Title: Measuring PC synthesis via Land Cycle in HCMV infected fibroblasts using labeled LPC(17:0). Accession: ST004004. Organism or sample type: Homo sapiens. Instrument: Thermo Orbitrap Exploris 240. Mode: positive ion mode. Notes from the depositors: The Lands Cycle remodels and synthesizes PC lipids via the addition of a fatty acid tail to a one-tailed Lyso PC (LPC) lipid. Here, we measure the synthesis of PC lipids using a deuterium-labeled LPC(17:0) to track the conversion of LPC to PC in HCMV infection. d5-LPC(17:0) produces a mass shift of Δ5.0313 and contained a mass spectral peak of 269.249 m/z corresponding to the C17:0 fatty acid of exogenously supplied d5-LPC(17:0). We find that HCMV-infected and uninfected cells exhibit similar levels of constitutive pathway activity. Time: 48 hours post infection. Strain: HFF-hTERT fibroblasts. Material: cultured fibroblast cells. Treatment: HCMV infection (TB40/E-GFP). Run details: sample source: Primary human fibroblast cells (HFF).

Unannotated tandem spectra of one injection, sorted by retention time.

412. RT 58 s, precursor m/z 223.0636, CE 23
53.9786 18
70.9893 21
223.0637 100

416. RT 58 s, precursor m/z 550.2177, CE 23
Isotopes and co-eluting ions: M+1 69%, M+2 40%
122.0338 85
159.0970 88
186.0209 100
191.1283 78
238.0796 79
318.9058 99

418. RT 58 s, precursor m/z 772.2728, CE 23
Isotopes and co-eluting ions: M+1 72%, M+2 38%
82.0232 52
114.9359 60
202.0889 100
228.9636 62
298.9234 54
439.0733 57
572.4319 51

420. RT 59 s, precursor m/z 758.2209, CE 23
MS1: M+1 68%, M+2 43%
80.9479 6
88.9785 5
149.0453 13
167.0557 5
221.0851 17
225.0428 12
228.9665 9
239.0956 16
281.0508 35
295.1029 9
299.0615 100
341.0198 7
355.0690 37
359.0285 36
379.8341 4
415.0367 42
429.0887 60
503.1060 48
637.7988 4
676.2565 5
758.2214 7

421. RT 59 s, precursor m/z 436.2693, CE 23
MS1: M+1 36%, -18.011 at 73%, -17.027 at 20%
68.9214 51
88.9781 72
174.0990 56
185.9214 47
202.0890 100
228.9627 98
323.2014 47

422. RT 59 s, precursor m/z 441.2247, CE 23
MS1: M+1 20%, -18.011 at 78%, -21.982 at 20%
61.9908 3
74.0929 3
111.9642 3
123.0550 4
204.1274 3
228.9651 6
380.8986 3
402.9633 4
441.2246 100

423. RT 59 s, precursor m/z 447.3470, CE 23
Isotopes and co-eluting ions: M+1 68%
51.0678 25
88.9780 37
196.9131 33
202.0659 48
228.9562 59
228.9719 100
298.1531 30

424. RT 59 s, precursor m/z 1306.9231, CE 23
202.0889 100
204.0453 46
556.2017 53
965.7628 61
1008.2753 74
1019.8782 62
1063.0345 51
1098.3490 54

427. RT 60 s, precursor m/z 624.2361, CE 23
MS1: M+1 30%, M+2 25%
94.9426 58
118.8768 50
167.0760 49
169.9291 48
202.0656 100
266.9317 53

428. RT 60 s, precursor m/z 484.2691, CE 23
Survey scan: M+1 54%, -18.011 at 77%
138.0844 26
160.9623 21
176.8565 24
204.2256 25
228.9622 49
231.2431 23
256.1310 26
272.9337 30
292.0175 26
294.3257 24
353.2153 22
370.6916 26
484.2738 100

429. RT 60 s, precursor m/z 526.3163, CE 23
80.9216 14
228.9695 100
236.8362 13
309.1533 13
455.8450 15
459.1622 14

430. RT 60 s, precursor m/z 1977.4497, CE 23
156.3933 82
190.7863 84
191.8107 73
229.6953 83
370.8121 73
397.6226 82
582.4691 86
814.4775 84
1218.9142 91
1311.4604 100
